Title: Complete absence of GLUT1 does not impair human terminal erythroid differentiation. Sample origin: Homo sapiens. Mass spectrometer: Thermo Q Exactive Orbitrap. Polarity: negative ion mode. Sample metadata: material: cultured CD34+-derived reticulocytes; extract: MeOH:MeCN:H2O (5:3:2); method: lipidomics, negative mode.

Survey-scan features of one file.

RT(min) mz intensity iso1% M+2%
1.03 306.0763 2.6e5 11 -
1.09 195.1383 1.1e6 12 -
1.10 239.1285 9.3e5 14 -
1.14 318.9798 3.5e5 5 -
1.15 407.2803 6.9e5 26 4
1.20 157.1223 1.2e7 10 -
1.23 263.1652 9.9e5 17 1
1.23 219.1749 3.6e5 16 -
1.26 350.2337 4.4e5 20 -
1.27 275.1654 1.9e5 17 -
1.29 309.1709 3.9e5 18 -
1.30 293.1759 1.8e6 20 2
1.30 247.1701 5.7e5 17 -
1.31 249.1493 2.2e6 15 1
1.32 223.1335 4.6e6 14 1
1.32 195.1383 4.2e5 15 -
1.34 193.0863 4.5e5 10 -
1.36 311.1865 2.1e5 17 -
1.37 190.0991 3.7e5 12 -
1.38 275.1653 7.2e5 16 -
1.38 247.1701 7.1e5 18 -
1.38 259.1370 5.3e5 13 4
1.40 255.1965 2.5e5 16 -
1.40 217.0865 2.5e5 15 -
1.40 177.0912 2.4e5 10 -
1.42 223.0278 6.2e6 - -
1.42 239.0593 2.6e6 2 10
1.42 224.0270 8.0e5 9 6
1.42 225.0248 6.3e5 - -
1.42 240.0581 3.1e5 11 6
1.42 203.0738 2.5e5 9 -
1.43 368.9764 6.1e5 7 -
1.43 412.9663 2.1e5 - -
1.43 317.1788 2.4e6 16 3
1.45 471.2597 2.3e5 28 -
1.49 247.1699 2.2e7 16 -
1.49 265.1807 1.4e7 16 -
1.49 375.1583 3.3e5 - -
1.49 397.1392 2.7e5 - -
1.49 381.1652 1.9e5 - -
1.51 277.1804 3.3e9 19 2
1.51 577.3506 1.7e7 35 -
1.51 213.5726 1.3e7 - -
1.51 205.1589 1.1e7 15 -
1.51 275.1653 7.3e6 18 -
1.51 377.1057 5.8e6 22 -
1.51 359.1837 5.8e6 21 -
1.51 233.1905 5.7e6 13 -
1.51 362.1582 4.3e6 14 -
1.51 593.3246 3.5e6 - -
1.51 276.7038 3.3e6 - -
1.51 299.1621 2.6e6 24 -
1.51 211.5565 2.4e6 - -
1.51 158.9742 1.8e6 - -
1.51 315.1359 1.7e6 10 -
1.51 232.1832 1.2e6 - -
1.51 454.1400 1.1e6 38 -
1.51 278.6683 1.0e6 - -
1.51 672.3053 9.2e5 - -
1.51 221.1176 8.2e5 - -
1.51 378.1323 7.1e5 - -
1.51 309.1710 6.5e5 - -
1.51 435.1689 6.2e5 22 -
1.51 194.9051 3.0e5 - -
1.51 143.0450 2.3e5 - -
1.53 231.1748 8.9e6 15 -
1.53 293.1761 2.9e6 16 -
1.53 278.1964 2.1e6 - -
1.53 276.6961 2.0e6 - -
1.53 291.1597 1.5e6 - -
1.53 453.1422 1.0e6 - -
1.53 146.9648 8.0e5 - -
1.53 637.3567 7.5e5 - -
1.53 419.1920 7.1e5 37 -
1.53 175.1119 5.7e5 - -
1.53 211.1334 4.6e5 - -
1.53 335.1398 4.0e5 - -
1.53 236.1050 2.6e5 - -
1.57 217.0025 1.5e6 - -
1.58 235.9733 2.1e6 - -
1.58 236.9710 5.8e5 - -
1.59 209.1540 1.2e6 15 -
1.59 249.1494 5.1e5 14 -
1.60 171.1380 7.4e6 12 1
1.60 141.0156 6.6e5 5 -
1.61 201.0248 1.3e6 - -
1.61 291.1965 1.1e6 21 3
1.61 227.1648 2.0e5 15 -
1.64 275.1654 9.7e5 17 -
1.65 203.0224 1.9e5 - -
1.66 289.1807 1.6e6 17 -
1.68 525.2490 3.6e5 33 -
1.68 263.1651 2.0e6 16 -
1.68 339.1195 6.1e5 17 -
1.68 143.1065 4.6e5 - -
1.68 473.2179 2.9e5 26 -
1.69 351.1196 8.8e5 17 -
1.70 395.2433 2.0e8 25 4
1.70 458.2392 1.1e7 26 5
1.70 431.2201 4.7e6 23 30
1.70 477.2474 1.2e6 33 -
1.70 479.2758 1.2e6 27 7
1.70 158.9744 1.1e6 - -
1.70 391.2855 6.4e5 31 -
1.70 512.1822 3.7e5 - -
1.70 673.4316 3.5e5 - -
1.70 135.0648 2.7e5 - -
1.70 236.1049 2.6e5 - -
1.70 485.2759 2.2e5 - -
1.72 393.2282 4.2e6 23 29
1.72 401.3018 2.1e5 - -
1.75 351.2175 8.2e6 22 3
1.75 141.0157 6.2e5 - -
1.77 293.1758 1.1e6 18 2
1.80 269.2122 6.5e5 - -
1.80 271.2279 5.5e5 - -
1.80 407.2437 2.4e5 26 -
1.81 569.3484 3.1e5 40 -
1.84 265.1478 3.5e6 13 4
1.86 377.2333 5.5e5 - -
1.87 297.1528 3.4e6 17 4
1.88 185.1538 1.5e6 12 -
1.90 291.1966 4.4e5 19 -
1.92 295.2278 4.0e5 18 -
1.93 313.0785 4.3e5 - -
1.93 297.0471 2.4e5 - -
1.96 309.1742 9.6e5 15 -
1.97 451.2702 2.8e5 31 -
1.98 233.1544 1.2e6 16 -
1.99 211.1698 2.5e5 12 -
2.00 353.2003 7.1e5 17 5
2.00 413.2099 2.3e5 27 28
2.01 311.1686 9.8e6 18 4
2.02 397.2264 4.7e5 21 -
2.03 441.2526 2.6e5 23 -
2.03 255.1965 2.3e5 15 -
2.04 539.3379 2.2e5 40 -
2.10 199.1696 9.5e6 13 1
2.10 273.1348 1.7e6 8 6
2.10 329.1610 5.4e6 18 6
2.10 389.1822 1.1e6 23 6
2.10 365.2332 6.0e5 20 -
2.12 293.1793 1.3e6 15 4
2.14 325.1842 1.0e7 20 4
2.14 244.8969 5.5e5 - -
2.14 271.2279 2.4e5 18 -
2.15 198.9036 3.1e5 - -
2.16 299.2591 3.6e5 19 -
2.17 557.3489 2.9e5 37 9
2.20 279.2329 5.8e5 19 -
2.20 303.2330 3.1e5 21 -
2.22 337.2056 3.7e5 16 -
2.23 378.2415 6.0e5 22 -
2.23 165.0399 4.1e5 4 6
2.23 149.0084 2.7e5 - -
2.23 225.1856 2.0e5 15 -
2.24 539.3378 1.4e6 33 7
2.25 500.2784 2.3e6 27 5
2.25 381.2316 2.8e5 21 -
2.26 339.1998 6.5e6 20 4
2.26 297.2435 7.0e5 20 -
2.26 602.3478 2.7e5 31 -
2.27 578.3464 1.9e6 31 6
2.27 213.1855 1.2e6 16 -
2.27 524.2783 3.2e5 35 -
2.29 335.1506 4.8e5 17 -
2.30 476.2783 2.6e5 27 -
2.31 526.2939 3.4e5 29 -
2.32 205.1591 6.4e6 15 1
2.32 599.3591 4.1e6 38 9
2.32 662.3549 1.9e6 38 9
2.32 347.2591 7.8e5 22 -
2.32 683.3916 3.6e5 40 -
2.32 275.2379 2.0e5 - -
2.32 635.3360 2.0e5 35 27
2.35 604.3624 2.9e5 33 -
2.35 321.2107 2.2e5 - -
2.37 464.2782 6.5e5 23 4
2.37 554.3462 1.0e7 29 5
2.37 281.2485 1.7e6 20 2
2.37 480.3094 9.5e5 23 4
2.37 484.3644 2.8e5 31 -
2.38 687.4116 3.9e5 49 11
2.38 239.2013 2.0e5 13 -
2.39 750.4073 5.4e5 42 13
2.39 654.3626 4.9e5 31 7
2.39 299.2016 3.2e5 23 -
2.39 640.3470 2.5e5 30 -
2.40 599.3204 8.8e5 31 7
2.40 524.2993 7.0e5 24 -
2.41 473.2825 5.1e6 31 5
2.41 452.2783 1.0e6 22 -
2.41 622.3363 5.7e5 32 6
2.41 582.3416 2.1e5 35 -
2.43 227.2012 8.4e6 15 1
2.43 580.3621 3.2e6 32 6
2.43 506.3247 2.6e5 28 -
2.44 528.3096 1.1e6 30 6
2.45 158.9744 9.8e5 - -
2.45 407.3167 3.3e5 25 -
2.46 478.2939 1.1e6 25 4
2.46 650.3677 2.0e5 35 -
2.46 740.4726 2.8e5 42 -
2.46 538.3516 2.7e5 28 -
2.47 441.1954 1.5e6 32 9
2.47 522.2016 9.6e5 33 11
2.47 734.4128 4.2e5 43 11
2.47 671.4169 3.2e5 44 10
2.47 540.3675 2.8e5 28 -
2.47 459.2062 2.4e5 33 13
2.48 395.2438 6.5e5 25 4
2.48 773.4850 2.0e5 46 -
2.49 568.3622 1.2e6 29 6
2.52 253.2171 2.0e6 18 1
2.53 158.9744 1.0e6 - -
2.53 635.4797 3.9e5 43 10
2.53 698.4755 3.4e5 44 12
2.53 217.8777 2.0e5 - -
2.54 385.3072 9.3e5 23 -
2.54 325.2860 3.6e5 20 -
2.54 294.1348 3.3e5 15 -
2.54 388.2818 2.8e5 20 -
2.54 692.4511 2.1e5 41 -
2.56 241.2170 3.6e6 15 1
2.56 303.2330 1.6e6 22 -
2.56 399.3228 2.5e5 - -
2.57 727.4431 3.8e5 46 -
2.58 279.2328 7.8e6 19 2
2.58 561.3795 2.8e5 - -
2.59 559.3459 2.1e6 35 7
2.59 577.3567 1.7e6 37 -
2.59 640.3525 1.7e6 39 -
2.59 653.4060 1.6e6 40 -
2.59 661.3886 4.8e5 - -
2.59 341.2696 2.7e5 19 -
2.61 582.3774 4.0e7 31 7
2.61 508.3400 3.3e6 28 6
2.61 1105.7414 7.4e5 58 -
2.61 585.3520 6.7e5 33 -
2.61 866.5766 6.4e5 46 12
2.61 664.3804 5.5e5 32 -
2.61 568.3617 4.2e5 36 15
2.61 558.3331 2.1e5 - -
2.62 655.4214 3.5e7 44 10
2.62 718.4171 9.4e6 44 11
2.62 739.4539 2.1e6 48 12
2.62 691.3982 1.8e6 44 37
2.62 815.4044 5.8e5 56 18
2.62 715.4431 4.7e5 47 -
2.62 677.4029 3.1e5 49 -
2.62 610.3723 2.4e5 - -
2.63 507.3476 7.7e6 31 12
2.63 480.3095 8.4e5 23 -
2.63 434.3181 5.7e5 - -
2.63 306.1346 4.9e5 19 -
2.63 435.3233 2.9e5 - -
2.63 570.3435 2.6e5 49 -
2.63 341.1971 2.3e5 - -
2.63 578.3453 2.2e5 26 -
2.64 267.2329 1.1e6 16 -
2.67 305.2485 6.4e5 24 -
2.67 596.3935 2.6e5 - -
2.67 239.0231 2.0e5 - -
2.68 217.8777 2.7e5 - -
2.68 429.1075 2.0e5 - -
2.69 255.2326 2.1e8 18 1
2.69 337.2359 2.8e6 18 3
2.69 158.9744 1.6e6 - -
2.69 389.2908 1.0e6 22 -
2.69 533.4549 9.6e5 36 -
2.69 255.6578 6.8e5 - -
2.69 511.4730 6.3e5 - -
2.69 270.1681 5.7e5 - -
2.69 244.8969 5.6e5 - -
2.69 585.5093 5.2e5 - -
2.69 340.2103 5.0e5 - -
2.69 254.8048 3.9e5 - -
2.69 585.5286 3.9e5 41 -
2.69 198.9036 3.1e5 - -
2.69 256.2220 2.8e5 - -
2.69 431.1945 2.2e5 - -
2.69 432.1920 2.0e5 37 -
2.71 568.3984 3.8e5 31 -
2.71 355.2853 2.1e5 - -
2.71 465.3041 4.1e6 31 -
2.73 464.3145 2.4e5 - -
2.74 281.2485 1.4e7 20 2
2.75 711.4482 4.9e5 43 12
2.75 331.2643 3.7e5 24 -
2.77 894.6084 1.3e6 52 15
2.77 413.3385 6.2e5 27 -
2.77 416.3131 2.9e5 23 -
2.78 479.3743 2.6e5 31 -
2.80 269.2486 4.1e6 18 2
2.80 369.3010 3.8e5 26 -
2.82 848.5663 6.2e5 48 16
2.83 313.0786 2.3e5 - -
2.84 381.2287 7.4e5 26 5
2.84 441.2498 2.9e5 28 -
2.84 874.5821 2.7e5 53 -
2.86 158.9744 1.4e6 - -
2.89 417.3221 1.9e6 25 4
2.89 859.5371 7.4e5 53 -
2.89 922.5330 3.5e5 52 -
2.90 146.9648 6.7e5 - -
2.90 680.4510 2.9e5 43 -
2.90 190.8585 2.0e5 - -
2.91 283.2640 1.4e8 20 2
2.91 365.2670 2.2e6 25 -
2.91 589.5175 6.8e5 33 -
2.91 613.5597 6.1e5 48 12
2.91 567.5355 5.9e5 - -
2.91 201.9272 5.8e5 - -
2.91 368.2416 4.3e5 18 -
2.91 641.5725 3.6e5 40 -
2.91 383.3167 2.9e5 23 -
2.92 243.8990 2.3e6 - -
2.92 245.8945 8.8e5 5 18
2.92 947.5892 4.3e5 64 -
2.92 209.9485 3.5e5 - -
2.92 283.7610 2.3e5 24 -
2.92 1010.5847 3.6e5 72 28
2.94 309.2799 2.6e5 19 -
2.96 876.5976 7.8e5 56 16
2.96 832.5715 4.4e5 51 -
2.97 187.0968 3.3e5 - -
2.97 571.2405 2.5e5 47 19
2.97 511.2737 2.3e5 45 -
2.98 655.4220 6.9e5 45 10
2.98 931.5948 4.9e5 64 22
2.98 994.5903 4.8e5 66 23
2.98 397.3322 4.7e5 28 -
2.98 165.0399 3.5e5 - -
2.98 607.4219 2.8e5 38 -
3.01 297.2799 5.4e5 19 -
3.02 705.5193 6.2e5 40 9
3.03 854.4983 1.4e6 58 -
3.05 830.4984 1.3e6 54 -
3.05 731.5350 8.3e5 40 10
3.05 708.4825 3.2e5 37 -
3.05 1151.7065 2.2e5 66 27
3.06 987.6208 6.2e5 63 23
3.06 571.4369 2.0e5 40 -
3.08 411.3480 2.1e5 28 -
3.08 913.5839 5.6e5 63 -
3.09 557.4686 5.0e5 42 -
3.09 719.5347 4.3e5 40 -
3.09 860.6023 4.2e5 50 -
3.09 620.4644 3.3e5 36 -
3.09 515.2138 2.1e5 40 -
3.10 915.5991 2.0e7 61 21
3.10 978.5945 4.5e6 63 22
3.10 311.2955 2.2e6 23 -
3.10 975.6204 1.6e6 64 22
3.10 951.5759 1.3e6 64 48
3.10 223.0278 1.2e6 - -
3.10 806.4981 1.1e6 58 -
3.10 239.0593 5.7e5 - -
3.10 999.6316 4.9e5 66 23
3.10 165.0398 4.0e5 - -
3.10 1075.5815 4.0e5 72 39
3.10 856.5102 3.6e5 - -
3.10 937.5815 2.6e5 46 -
3.10 777.5763 2.3e5 36 -
3.10 692.4715 2.2e5 - -
3.10 881.5192 2.1e5 66 -
3.10 820.1872 2.0e5 61 56
3.11 857.5185 4.4e6 54 -
3.11 337.3112 2.0e5 21 -
3.12 833.5179 1.9e6 - -
3.12 782.4981 1.8e6 48 -
3.12 832.5136 1.6e6 - -
3.13 883.5345 1.5e6 56 -
3.13 134.8933 2.3e5 - -
3.14 859.5315 8.1e5 49 -
3.15 808.5136 6.8e6 50 -
3.15 425.3637 3.6e5 29 -
3.15 733.5504 1.3e7 43 11
3.15 736.5245 8.8e5 38 9
3.15 659.5118 8.0e5 40 12
3.15 784.5121 5.0e5 45 -
3.15 709.5061 3.4e5 38 35
3.15 815.5538 3.3e5 39 -
3.16 564.3442 1.2e6 36 7
3.17 796.5139 4.2e5 50 14
3.17 644.4717 1.9e5 39 -
3.18 325.3111 3.2e5 28 -
3.19 759.5659 1.2e7 46 12
3.19 762.5397 1.1e6 47 -
3.19 685.5272 7.5e5 45 -
3.19 735.5220 4.2e5 - -
3.19 841.5690 4.2e5 - -
3.19 670.4876 2.9e5 46 -
3.19 745.5507 2.3e5 56 -
3.20 760.5163 8.3e5 45 -
3.20 695.4651 3.1e5 46 -
3.20 909.5492 2.6e5 58 -
3.20 832.5704 2.0e5 65 -
3.21 834.5288 2.0e7 51 -
3.21 223.0277 2.0e6 3 10
